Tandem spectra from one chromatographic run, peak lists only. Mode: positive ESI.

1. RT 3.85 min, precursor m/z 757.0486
[187.1087,100] | [213.1575,70] | [185.1615,44] | [229.1538,43] | [754.4103,38] | [166.0870,37] | [288.1539,27] | [755.4159,26] | [493.6925,23] | [556.3445,23] | [467.2329,22] | [580.7761,22] | [120.0783,21] | [186.0818,21] | [458.1976,21] | [132.0841,21] | [147.1103,21] | [742.3400,21] | [272.1795,21] | [279.1347,20] | [508.2280,20] | [655.2985,20] | [731.3339,20] | [470.7328,20] | [515.2720,20] | [456.2211,20] | [663.8652,20] | [243.1441,19] | [300.1905,19] | [523.2579,19] | [593.2327,19] | [232.1203,19] | [719.2941,19] | [199.0890,19] | [613.3510,19] | [665.4488,19]

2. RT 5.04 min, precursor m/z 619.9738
[175.0890,100] | [120.0822,83] | [201.1218,70] | [564.3192,66] | [565.3265,61] | [207.1165,60] | [595.7875,57] | [129.1037,56] | [203.0858,54] | [120.0658,52] | [159.0917,51] | [199.0901,49] | [339.1556,48] | [417.2484,46] | [298.2002,46] | [169.1343,45] | [425.1945,44] | [291.9581,43] | [493.2911,43] | [258.1342,42] | [260.1934,42] | [204.0800,41] | [371.2343,41] | [602.2682,41] | [365.1066,39] | [545.7755,39] | [288.1982,38] | [361.9267,38] | [209.1029,37] | [272.1502,37] | [327.1606,37] | [400.2555,37] | [127.0879,37] | [563.2425,37] | [198.0936,36] | [418.1530,36]

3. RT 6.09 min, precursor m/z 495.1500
[437.1889,100] | [438.1957,29] | [311.2596,11] | [235.0665,10] | [97.1029,9] | [436.8615,9] | [124.9389,9] | [121.1026,8] | [321.9284,8] | [366.0073,8] | [312.2579,8] | [313.2633,8] | [107.0866,8] | [343.0656,8] | [66.9970,7] | [437.2373,7] | [109.0664,7] | [328.2401,7] | [442.8818,7] | [131.0148,6] | [437.2863,6] | [265.2649,6] | [277.0750,6] | [124.9878,6] | [432.1749,5] | [236.0703,5] | [439.1915,5] | [440.8050,5] | [145.0561,5] | [307.2862,5] | [176.0599,5] | [268.1022,5] | [312.7428,4] | [312.0507,4] | [169.0516,4] | [454.9866,4]

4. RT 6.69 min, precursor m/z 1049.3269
[524.2979,100] | [339.2889,41] | [525.2955,29] | [801.4238,14] | [340.2938,13] | [1047.5869,11] | [524.3792,11] | [922.0251,11] | [504.3017,10] | [183.8059,10] | [497.3419,10] | [518.3260,10] | [106.1098,9] | [346.1670,9] | [341.2919,9] | [661.1799,9] | [146.1092,9] | [496.3709,9] | [568.3343,9] | [592.2463,8] | [872.4946,8] | [989.4884,8] | [1045.5382,8] | [527.2864,8] | [219.1349,8] | [546.2825,8] | [839.0639,8] | [508.3319,8] | [560.2581,8] | [562.2360,8] | [987.5134,8] | [187.0487,7] | [438.2757,7] | [528.3442,7] | [673.3292,7] | [185.0693,7]

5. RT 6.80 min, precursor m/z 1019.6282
[496.3393,100] | [497.3412,24] | [518.3229,12] | [184.0737,9] | [104.1063,8] | [1017.6801,7] | [545.3384,6] | [519.3209,5] | [499.3465,5] | [498.3517,5] | [86.0997,4] | [94.9737,4] | [190.0511,4] | [478.3299,4] | [185.0746,4] | [519.3670,3] | [1017.3448,3] | [459.2837,3] | [447.1340,3] | [761.2123,3] | [496.4081,3] | [122.9340,3] | [224.0290,3] | [399.2182,3] | [311.8646,3] | [568.2866,3] | [648.2042,3] | [502.3435,3] | [546.2825,3] | [271.1509,3] | [475.2251,3] | [496.5548,3] | [731.8943,3] | [520.3265,3] | [423.1147,3] | [523.3568,3]

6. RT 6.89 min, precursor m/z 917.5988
[480.3060,100] | [438.2968,75] | [462.2938,59] | [339.2877,47] | [482.3579,44] | [481.3125,43] | [482.2675,33] | [544.3274,30] | [439.3011,27] | [522.3558,25] | [524.2802,20] | [545.3421,19] | [368.1671,19] | [482.3144,19] | [285.3018,17] | [340.2922,17] | [63.9348,16] | [112.0512,16] | [600.2747,15] | [216.0559,15] | [308.2955,15] | [184.0782,15] | [768.5886,15] | [544.2118,14] | [104.1084,14] | [625.0478,14] | [266.2724,14] | [333.1566,14] | [463.2957,14] | [821.1713,14] | [215.1132,14] | [396.3004,14] | [203.1044,13] | [505.9009,13] | [834.1763,13] | [338.1534,13]

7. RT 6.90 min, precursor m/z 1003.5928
[522.3535,100] | [523.3564,45] | [544.3394,32] | [480.3093,16] | [482.3615,16] | [545.3412,13] | [339.2873,13] | [568.2597,12] | [184.0719,11] | [504.3392,10] | [524.3488,10] | [104.1088,9] | [485.2625,9] | [524.3616,9] | [483.3601,8] | [524.2921,8] | [462.3005,8] | [569.2538,8] | [518.3186,8] | [524.2586,7] | [496.3557,7] | [370.1952,6] | [352.9148,5] | [522.4631,5] | [526.3008,5] | [211.1431,5] | [844.3984,5] | [169.0982,5] | [261.1563,5] | [521.0539,5] | [519.6754,5] | [563.5375,5] | [118.0854,5] | [521.8347,5] | [286.1721,5] | [430.7382,5]

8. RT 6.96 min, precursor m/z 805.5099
[544.3332,100] | [545.3328,47] | [546.3419,26] | [184.0732,24] | [504.3322,22] | [104.1075,21] | [522.3481,19] | [229.1216,14] | [462.7578,14] | [217.1177,12] | [343.1833,12] | [185.0772,12] | [544.7725,12] | [728.4667,12] | [292.0944,11] | [597.0688,11] | [652.2946,11] | [539.3251,11] | [485.2397,11] | [567.5695,10] | [767.4605,10] | [387.2855,10] | [486.2637,10] | [603.3013,10] | [802.0234,10] | [543.7800,9] | [689.2885,9] | [606.5489,9] | [105.8661,9] | [444.3218,9] | [573.1198,9] | [503.2837,9] | [732.2811,9] | [333.1200,8] | [502.2674,8] | [547.0297,8]

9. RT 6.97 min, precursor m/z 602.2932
[485.2637,100] | [104.1071,69] | [544.3336,45] | [486.2739,27] | [545.3409,24] | [215.1421,20] | [136.0776,18] | [242.2846,17] | [498.2214,17] | [546.3379,17] | [129.1172,17] | [146.9856,16] | [201.1233,16] | [209.9805,16] | [321.3044,15] | [550.5130,15] | [457.3173,15] | [339.2213,14] | [339.3115,14] | [437.1272,14] | [599.1982,14] | [178.1073,13] | [257.1654,13] | [520.9127,13] | [209.1172,13] | [185.1286,13] | [339.2838,12] | [489.2328,12] | [406.2711,12] | [278.1579,11] | [106.0441,11] | [475.2204,11] | [513.2237,11] | [524.2800,11] | [272.8950,11] | [311.1732,11]

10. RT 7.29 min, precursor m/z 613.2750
[335.1247,100] | [301.1396,29] | [336.1269,25] | [337.1046,12] | [302.1442,7] | [337.1988,3] | [338.1082,3] | [507.2878,3] | [169.0981,3] | [288.1932,3] | [176.0652,3] | [184.0699,3] | [520.1601,3] | [117.8694,3] | [223.0868,3] | [398.1822,3] | [156.9352,3] | [259.0115,2] | [481.0759,2] | [300.7906,2] | [85.8951,2] | [225.9403,2] | [284.2349,2] | [386.8947,2] | [243.1350,2] | [337.1579,2] | [557.1564,2] | [159.9679,2] | [171.0034,2] | [203.0023,2] | [212.0308,2] | [236.0856,2] | [318.2368,2] | [335.6849,2]

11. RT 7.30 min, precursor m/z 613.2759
[335.1244,100] | [336.1282,28] | [301.1395,23] | [337.1021,17] | [302.1398,15] | [338.1086,7] | [335.2717,4] | [172.0423,3] | [168.1637,3] | [245.0758,3] | [193.1219,3] | [303.1489,3] | [225.2178,3] | [241.0319,3] | [203.1213,3] | [341.3062,3] | [319.1563,3] | [334.2133,3] | [439.2957,3] | [286.1721,3] | [391.2197,3] | [219.1790,3] | [331.2544,3] | [388.8915,3] | [465.1817,3] | [599.2037,3] | [267.7802,3] | [367.2065,3] | [261.1370,2] | [341.0180,2] | [157.0274,2] | [233.0381,2] | [308.9368,2] | [415.1950,2] | [85.0772,2] | [147.0912,2]

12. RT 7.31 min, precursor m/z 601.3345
[341.3040,100] | [342.3059,35] | [219.1317,28] | [187.1413,23] | [98.9853,22] | [201.1244,18] | [155.0103,18] | [156.0226,16] | [145.0514,15] | [155.1167,15] | [81.0715,14] | [330.9325,14] | [321.1301,14] | [220.1271,13] | [247.0126,13] | [85.1011,12] | [260.8255,12] | [582.4373,12] | [86.0980,11] | [173.0263,11] | [277.9659,11] | [343.3204,11] | [127.0431,11] | [319.1135,11] | [506.2899,11] | [266.1497,11] | [137.1349,10] | [184.0727,10] | [302.1437,10] | [329.1485,10] | [412.2111,10] | [412.3079,10] | [244.8336,10] | [341.3558,10] | [486.1032,10] | [565.3179,10]

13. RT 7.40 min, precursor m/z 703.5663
[184.0724,100] | [185.0796,16] | [337.2718,13] | [83.0941,9] | [177.1644,8] | [339.2866,8] | [504.0518,8] | [140.0697,8] | [590.9651,8] | [267.2829,8] | [438.8878,8] | [221.2275,7] | [253.2313,7] | [466.2331,7] | [687.2349,7] | [364.2984,7] | [183.1059,7] | [685.1884,7] | [253.1126,7] | [269.0016,7] | [527.3002,7] | [542.2523,6] | [326.3632,6] | [491.7959,6] | [446.9537,6] | [604.5296,6] | [338.2773,6] | [440.3340,6] | [486.8314,6] | [568.2573,6] | [298.1215,6] | [527.3487,6] | [555.3239,6] | [561.5306,6] | [505.0655,6] | [701.3405,6]

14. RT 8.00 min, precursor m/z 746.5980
[184.0737,100] | [184.1005,21] | [186.0792,14] | [164.0058,12] | [203.1807,11] | [195.0021,9] | [391.1998,9] | [125.0024,9] | [339.2893,9] | [744.5055,9] | [185.0761,8] | [340.2804,8] | [602.5315,8] | [185.1208,8] | [300.9872,8] | [396.2249,8] | [725.5512,8] | [146.9802,8] | [286.9897,8] | [389.1619,8] | [329.1555,7] | [746.5987,7] | [176.0625,7] | [603.5465,7] | [55.9322,7] | [278.8912,7] | [570.8232,7] | [607.5129,7] | [133.9849,7] | [376.9765,7] | [168.0373,7] | [385.2704,7] | [401.2655,7] | [563.5136,6] | [744.5786,6] | [320.7952,6]

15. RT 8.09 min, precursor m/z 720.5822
[184.0721,100] | [542.4888,28] | [146.9777,14] | [479.2852,14] | [666.4828,13] | [135.0038,13] | [197.1286,13] | [288.9460,12] | [186.0710,12] | [238.2194,12] | [137.0393,12] | [408.1203,12] | [504.3143,12] | [184.0075,12] | [310.9453,12] | [245.2067,11] | [273.3352,11] | [296.2567,11] | [344.1857,11] | [129.0540,11] | [361.2725,11] | [185.0793,11] | [200.8778,11] | [527.2473,11] | [580.4235,11] | [399.9450,11] | [411.4845,11] | [498.2657,11] | [104.1022,10] | [679.4698,10] | [488.9206,10] | [382.8619,10] | [503.3015,10] | [560.9020,10] | [445.8987,9] | [587.2393,9]

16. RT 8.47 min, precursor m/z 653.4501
[349.2104,100] | [350.2149,48] | [338.1428,11] | [489.2910,10] | [338.1062,10] | [350.2775,10] | [347.9325,10] | [365.1793,10] | [291.0591,9] | [293.9762,9] | [254.8854,9] | [516.3504,9] | [167.9758,9] | [488.2801,8] | [219.7505,8] | [130.1473,8] | [181.0539,7] | [158.1505,7] | [245.2259,7] | [405.2628,7] | [170.9803,7] | [183.1355,7] | [295.1225,7] | [351.1997,7] | [243.7805,7] | [269.2691,7] | [617.3638,7] | [651.3882,7] | [354.2646,7] | [448.3124,7] | [267.1302,7] | [321.2053,6] | [531.2775,6] | [255.1647,6] | [265.2653,6] | [295.1533,6]

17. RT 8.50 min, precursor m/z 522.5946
[522.5945,100] | [348.3654,14] | [226.0479,12] | [184.0715,11] | [204.0601,11] | [349.2310,11] | [330.2384,11] | [266.1301,10] | [198.0508,10] | [509.1026,10] | [472.2050,9] | [180.0333,9] | [367.3853,9] | [125.0012,9] | [283.1133,9] | [519.7113,8] | [235.1305,8] | [95.0822,8] | [151.0105,8] | [119.0811,8] | [271.3113,8] | [155.0136,7] | [218.7553,7] | [520.5818,7] | [220.1305,7] | [254.2855,7] | [485.0780,7] | [333.2617,7] | [272.1633,7] | [520.3782,7] | [167.0416,7] | [181.0590,6] | [455.8054,6] | [108.9958,6] | [366.3839,6] | [504.3593,6]

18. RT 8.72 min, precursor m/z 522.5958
[522.5966,100] | [270.3151,24] | [184.0709,16] | [297.0139,10] | [369.1634,10] | [165.1663,9] | [236.0980,9] | [210.0470,9] | [520.5795,9] | [122.9649,8] | [348.4256,8] | [362.7481,8] | [176.0653,8] | [464.2007,7] | [247.2034,7] | [268.2717,7] | [288.0956,7] | [385.2155,7] | [271.3246,7] | [387.1179,7] | [287.3268,6] | [520.5323,6] | [339.2840,6] | [156.1370,6] | [379.2737,5] | [255.0566,5] | [517.5479,5] | [520.6276,5] | [473.2384,5] | [507.4807,5] | [278.2047,5] | [468.3558,5] | [471.9852,4] | [336.1897,4] | [466.2459,4]

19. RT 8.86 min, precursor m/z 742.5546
[184.0730,100] | [603.5316,42] | [605.5458,24] | [602.5195,20] | [601.5152,19] | [740.5616,16] | [527.3165,14] | [728.8431,13] | [604.5342,13] | [676.3551,12] | [251.1823,12] | [104.1044,12] | [425.3071,12] | [739.4593,12] | [598.5276,11] | [311.2718,11] | [556.6407,10] | [95.0862,10] | [340.2806,10] | [164.0059,10] | [684.4612,10] | [146.9899,10] | [241.1431,10] | [729.5087,10] | [317.0112,9] | [454.3214,9] | [601.1615,9] | [471.9505,9] | [474.2594,9] | [599.4954,9] | [683.4564,9] | [708.4705,9] | [734.6130,9] | [735.7072,9] | [229.0015,9] | [424.8218,9]

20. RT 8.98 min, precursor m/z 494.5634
[494.5645,100] | [125.0857,19] | [184.0754,16] | [271.1837,14] | [351.2214,14] | [127.0946,12] | [177.1219,12] | [365.3080,12] | [229.0977,12] | [354.3391,12] | [391.2786,12] | [109.0623,11] | [440.0626,11] | [174.0978,11] | [364.1919,11] | [252.9054,10] | [307.1295,9] | [476.3873,8] | [184.9773,8] | [372.0679,8] | [351.3257,8] | [377.2418,7] | [487.5375,7] | [192.1011,7] | [320.3113,7] | [325.1287,7] | [351.2847,7] | [491.2799,6] | [492.9424,6] | [368.9799,5]

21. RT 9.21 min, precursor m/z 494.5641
[494.5608,100] | [367.3289,20] | [167.0419,20] | [323.3645,16] | [244.2899,16] | [135.0018,15] | [145.0995,15] | [166.0798,15] | [182.8962,14] | [255.2696,14] | [480.2531,14] | [211.0452,14] | [242.2374,14] | [112.9855,13] | [492.3123,13] | [176.0708,13] | [356.1493,13] | [348.8083,12] | [349.2762,12] | [373.0200,12] | [444.2224,12] | [251.0598,12] | [321.1342,12] | [226.0991,11] | [225.1138,11] | [380.2884,11] | [351.7884,11] | [407.3145,11] | [204.0122,10] | [437.2114,10] | [186.0687,10] | [409.4758,10] | [284.2086,10] | [184.8896,9] | [270.3157,9] | [323.1858,9]

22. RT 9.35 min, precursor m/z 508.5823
[508.5790,100] | [506.2998,12] | [305.2378,10] | [163.0910,8] | [402.6501,8] | [184.8897,8] | [244.2869,8] | [151.1526,7] | [216.9250,7] | [400.1808,7] | [427.2063,7] | [473.8187,7] | [506.1612,7] | [140.0773,7] | [256.2711,7] | [270.3141,6] | [192.0739,6] | [219.0528,6] | [383.0069,6] | [399.2984,6] | [428.3452,6] | [89.0596,5] | [340.3618,5] | [488.5265,5] | [325.2368,5] | [284.3293,5] | [337.9566,5] | [237.0706,5] | [314.2464,5] | [411.4211,5] | [210.1308,5] | [392.9602,5] | [257.2714,5] | [395.2451,4] | [450.2425,4] | [454.4196,4]

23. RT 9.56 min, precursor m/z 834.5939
[492.4786,100] | [236.2373,58] | [184.0736,43] | [493.4782,35] | [264.2697,21] | [265.2651,21] | [474.4664,20] | [816.5779,20] | [282.2726,18] | [748.4955,13] | [649.5155,13] | [817.5828,12] | [252.2635,11] | [766.6207,10] | [237.2391,10] | [780.5468,10] | [474.3705,10] | [184.1163,9] | [254.2489,8] | [747.4818,8] | [834.5999,8] | [185.0730,8] | [492.1495,8] | [254.9936,8] | [176.0657,7] | [183.1788,7] | [818.5833,7] | [190.0462,7] | [510.4884,7] | [272.1575,7] | [361.2850,7] | [832.5843,7] | [181.1210,7] | [285.0003,7] | [775.5360,7] | [504.6732,6]

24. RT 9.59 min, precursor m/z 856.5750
[856.5768,100] | [184.0743,80] | [572.9218,18] | [577.5196,14] | [216.1940,12] | [184.8184,12] | [317.2423,12] | [54.9392,11] | [785.5683,11] | [675.5514,11] | [854.5755,11] | [760.9847,11] | [793.6101,11] | [169.8932,10] | [305.9772,10] | [372.1726,10] | [728.5610,10] | [752.5685,10] | [109.0689,10] | [720.6147,10] | [725.4951,10] | [754.5297,10] | [472.2630,10] | [797.5167,10] | [811.5807,9] | [645.5269,9] | [797.6011,9] | [283.0274,9] | [284.0047,9] | [852.6702,9] | [542.4852,9] | [618.2447,9] | [796.6090,9] | [185.0861,9] | [551.5186,9] | [600.5007,9]

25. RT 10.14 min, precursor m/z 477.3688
[228.2278,100] | [284.2957,88] | [256.2617,78] | [174.9410,71] | [475.3256,65] | [135.0018,56] | [256.2969,55] | [184.8965,54] | [242.2900,53] | [366.3694,52] | [284.2488,51] | [200.9009,50] | [233.0202,50] | [181.0834,46] | [238.9904,46] | [223.0635,46] | [295.9428,46] | [284.8155,45] | [321.1662,41] | [176.0681,40] | [405.1429,39] | [275.1135,38] | [294.9007,38] | [80.9518,37] | [253.1429,35] | [312.3243,34] | [337.0946,34] | [475.4123,30] | [281.1771,28] | [172.0920,27] | [250.0025,26] | [158.1481,25] | [274.8761,25] | [268.0831,24] | [278.3011,24] | [302.8218,24]

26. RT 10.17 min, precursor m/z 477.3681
[337.1058,100] | [185.8872,74] | [219.0088,71] | [97.1012,68] | [256.2635,63] | [87.9823,55] | [338.9661,55] | [362.1924,55] | [395.4706,53] | [326.3421,52] | [182.1551,52] | [284.2857,51] | [335.2324,51] | [99.0502,49] | [158.0807,49] | [342.8125,49] | [229.2337,48] | [340.2629,48] | [380.3933,48] | [80.9464,45] | [238.1462,43] | [299.0460,43] | [420.2094,43] | [228.2327,43] | [263.9527,43] | [350.3509,43] | [201.1237,42] | [244.8154,40] | [184.8895,38] | [185.1318,38] | [306.9456,38] | [474.2474,38] | [151.1037,37] | [360.8015,37] | [195.9698,36] | [249.1328,36]

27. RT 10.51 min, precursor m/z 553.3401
[497.2776,100] | [550.6247,39] | [498.2810,30] | [551.6320,26] | [441.2234,22] | [176.0628,17] | [282.3170,14] | [500.2865,13] | [346.8839,12] | [147.0166,12] | [90.0490,12] | [497.3365,12] | [331.1715,11] | [510.2388,11] | [302.0542,10] | [458.1986,10] | [151.0156,10] | [213.0106,10] | [284.8322,10] | [142.9429,10] | [265.1811,10] | [363.1838,10] | [216.9226,10] | [158.9640,10] | [539.3107,10] | [159.1345,9] | [244.2587,9] | [270.2780,9] | [230.9582,9] | [271.3314,9] | [515.2759,9] | [535.5749,9] | [82.9456,9] | [82.1166,9] | [346.7891,9] | [442.2174,9]

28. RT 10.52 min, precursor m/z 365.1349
[255.1329,100] | [160.0285,86] | [363.2823,86] | [226.9457,85] | [90.9757,83] | [159.0643,83] | [259.8924,83] | [149.1040,76] | [117.0573,75] | [91.0515,72] | [162.9233,72] | [145.0995,70] | [162.9969,69] | [224.1394,68] | [158.9666,66] | [174.0114,58]

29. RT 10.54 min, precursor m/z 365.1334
[121.0826,100] | [158.9659,96] | [90.9806,87] | [163.0952,83] | [135.0982,81] | [242.1466,81] | [262.0718,78] | [281.1025,77] | [201.0803,75] | [226.9567,75] | [298.0861,70] | [184.8882,68] | [350.1631,65] | [185.1362,61] | [312.1762,61] | [229.0790,58] | [348.8698,58] | [196.8659,52] | [250.1051,51] | [232.0370,49] | [197.1170,46] | [301.1002,43] | [346.2311,41]

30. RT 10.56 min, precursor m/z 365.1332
[90.9829,100] | [109.1056,99] | [135.0359,88] | [116.1060,85] | [158.9649,83] | [306.1331,74] | [263.1220,67] | [226.1818,65] | [168.0369,61] | [182.9035,60] | [237.0909,58] | [252.1055,58] | [363.2620,56] | [287.1776,53] | [358.3947,40] | [132.9557,39] | [219.7821,36] | [282.3338,33]

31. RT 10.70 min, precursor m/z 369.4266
[369.4282,100] | [282.3153,67] | [326.1618,31] | [134.9970,28] | [353.2696,28] | [326.3809,28] | [283.2605,26] | [367.2064,26] | [290.2115,25] | [149.1306,24] | [184.8827,24] | [326.1977,24] | [240.9794,23] | [90.9528,22] | [176.0600,21] | [284.2880,21] | [308.3396,20] | [338.6836,19] | [96.9209,18] | [212.0424,18] | [196.1225,17] | [210.1016,17] | [256.0988,17] | [365.7603,16] | [366.3118,16] | [286.9191,15] | [324.3191,15] | [325.3187,14] | [285.1775,13] | [213.1119,12] | [337.9194,11]

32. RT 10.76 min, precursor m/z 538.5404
[282.2791,100] | [283.2799,34] | [536.6141,20] | [281.2944,19] | [299.3018,18] | [234.0290,9] | [270.3164,9] | [300.3070,8] | [184.2026,8] | [492.5472,8] | [158.9727,8] | [105.0091,7] | [493.5598,7] | [245.1111,7] | [254.2784,7] | [233.1873,6] | [268.3054,6] | [176.0646,6] | [311.3846,6] | [138.1124,6] | [162.1354,6] | [227.2006,6] | [369.3856,6] | [211.0887,6] | [269.3021,6] | [521.3818,6] | [65.9905,5] | [189.0281,5] | [195.1220,5] | [251.0222,5] | [471.3271,5] | [134.0175,5] | [118.9686,5] | [281.3407,5] | [412.4179,5] | [536.5052,5]

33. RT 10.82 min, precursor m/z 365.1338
[198.1404,100] | [292.1585,92] | [239.1283,89] | [276.0865,88] | [233.1109,83] | [116.1085,79] | [176.1100,79] | [162.0464,74] | [325.1753,71] | [160.0308,68] | [134.0240,67] | [266.1269,67] | [277.1512,67] | [193.0555,64] | [264.1201,61] | [145.0226,59] | [90.9756,52] | [196.0640,48] | [322.1497,47] | [267.9818,41] | [346.1729,36]

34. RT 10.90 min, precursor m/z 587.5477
[587.5474,100] | [429.3617,12] | [585.5242,11] | [267.1335,11] | [134.0150,11] | [104.0071,10] | [351.2888,10] | [135.0064,10] | [117.0896,9] | [132.9860,9] | [262.2918,9] | [302.3134,9] | [281.3003,9] | [285.1207,8] | [216.0999,8] | [269.9545,8] | [543.4752,8] | [54.9023,8] | [453.0135,8] | [222.9773,7] | [453.3520,7] | [275.2321,7] | [308.2945,7] | [491.4743,7] | [218.9178,7] | [258.9478,7] | [64.9946,7] | [167.8778,7] | [553.5219,7] | [162.0542,7] | [164.0009,7] | [253.9341,7] | [271.1447,7] | [308.7484,7] | [257.0703,7] | [307.2239,7]

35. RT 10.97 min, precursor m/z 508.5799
[508.5809,100] | [256.2589,11] | [440.9445,9] | [505.5242,9] | [492.5559,8] | [360.8284,8] | [326.6730,8] | [83.0617,7] | [138.1219,7] | [232.2718,7] | [350.0650,7] | [82.9458,7] | [391.8976,7] | [211.9998,7] | [320.1808,7] | [372.1536,7] | [470.3513,7] | [105.0154,6] | [254.2857,6] | [296.1555,6] | [176.0659,6] | [226.9523,6] | [403.0059,6] | [210.0563,6] | [135.0044,6] | [195.0973,6] | [269.0382,6] | [327.2769,6] | [359.0295,6] | [506.2739,6] | [184.8947,6] | [256.3002,6] | [354.2655,6] | [239.1415,6] | [244.0171,5] | [283.1727,5]

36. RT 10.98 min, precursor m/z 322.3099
[322.3090,100] | [110.0614,12] | [148.0939,11] | [222.0971,11] | [97.0515,11] | [118.0663,10] | [305.1377,10] | [312.8249,10] | [237.0527,9] | [179.0618,9] | [158.0684,9] | [176.0632,9] | [184.8860,9] | [213.1127,9] | [267.1309,8] | [208.1017,8] | [124.0744,8] | [170.1006,8] | [276.1238,8] | [98.0577,7] | [264.2600,7] | [320.1773,7] | [251.1201,7] | [236.2117,7] | [222.1830,6] | [241.1130,6] | [250.1320,6] | [224.1311,6] | [186.0827,6] | [135.0067,5] | [189.1459,5] | [195.1528,4]

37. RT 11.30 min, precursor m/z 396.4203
[396.4182,100] | [158.9658,26] | [135.0034,25] | [255.1361,17] | [336.1899,17] | [393.2200,14] | [226.9552,13] | [212.1411,12] | [363.0171,12] | [200.1914,12] | [288.1160,12] | [105.0090,12] | [394.3600,12] | [329.1560,12] | [90.9781,11] | [172.1640,11] | [195.1523,11] | [202.9884,11] | [272.2883,11] | [268.2946,11] | [193.9849,11] | [394.2968,11] | [136.0802,10] | [191.1794,10] | [282.9999,10] | [130.0430,10] | [281.1103,10] | [394.4004,10] | [106.0689,10] | [195.1051,10] | [168.0659,9] | [176.9792,9] | [341.1945,9] | [176.0733,9] | [146.9515,9] | [237.1530,9]

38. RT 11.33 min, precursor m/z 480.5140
[480.5114,100] | [218.9165,21] | [158.9674,18] | [338.1154,17] | [216.9233,16] | [337.1004,14] | [80.9481,12] | [377.3745,12] | [160.0385,12] | [221.1849,12] | [222.9801,12] | [353.2678,12] | [198.8687,11] | [205.0440,11] | [206.9070,11] | [235.1276,11] | [253.0320,11] | [176.9765,11] | [268.1317,11] | [152.9688,10] | [211.9991,10] | [279.1239,10] | [233.0249,10] | [451.1323,10] | [228.2232,10] | [283.1737,10] | [57.9043,10] | [258.2763,10] | [372.8506,10] | [287.9606,9] | [190.0157,9] | [176.0627,9] | [196.8694,9] | [393.0503,9] | [67.9146,8] | [285.3052,8]

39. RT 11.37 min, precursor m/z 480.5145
[480.5148,100] | [176.0673,18] | [214.1265,16] | [217.9276,15] | [284.3095,15] | [254.2812,14] | [140.0653,14] | [228.2511,14] | [242.9219,13] | [158.9655,12] | [162.0548,12] | [152.9617,12] | [168.0327,12] | [268.2983,12] | [230.9918,12] | [282.3320,12] | [478.4822,12] | [219.0589,12] | [234.8905,12] | [240.2616,12] | [257.2652,11] | [192.0437,11] | [82.9455,11] | [184.9859,11] | [101.0685,10] | [440.3975,10] | [465.5260,10] | [374.0962,10] | [144.1387,10] | [200.0286,10] | [226.2189,10] | [242.2779,10] | [337.1023,10] | [216.9222,9] | [282.2819,9] | [163.0023,9]

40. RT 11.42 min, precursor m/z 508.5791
[508.5776,100] | [236.2358,25] | [176.0665,24] | [211.0887,15] | [83.0869,13] | [95.0902,13] | [216.9211,12] | [90.9796,12] | [134.0220,12] | [77.9925,12] | [135.0158,12] | [315.1811,11] | [227.1916,11] | [221.0020,11] | [318.8621,11] | [169.9889,11] | [204.9077,11] | [313.1621,11] | [280.9607,11] | [283.3348,11] | [211.0483,10] | [241.1003,10] | [245.0799,10] | [254.2816,10] | [147.0168,10] | [402.1398,10] | [264.2596,9] | [184.8854,9] | [206.8873,9] | [337.9604,9] | [282.9434,9] | [350.8869,9] | [427.1942,9] | [506.3358,9] | [185.8981,8] | [202.0466,8]

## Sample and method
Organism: Homo sapiens
Acquired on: maXis
Method: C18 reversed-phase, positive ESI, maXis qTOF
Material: sputum
Project: Cross Sectional CF Sputum Samples
Tags: cystic fibrosis, sputum
MassIVE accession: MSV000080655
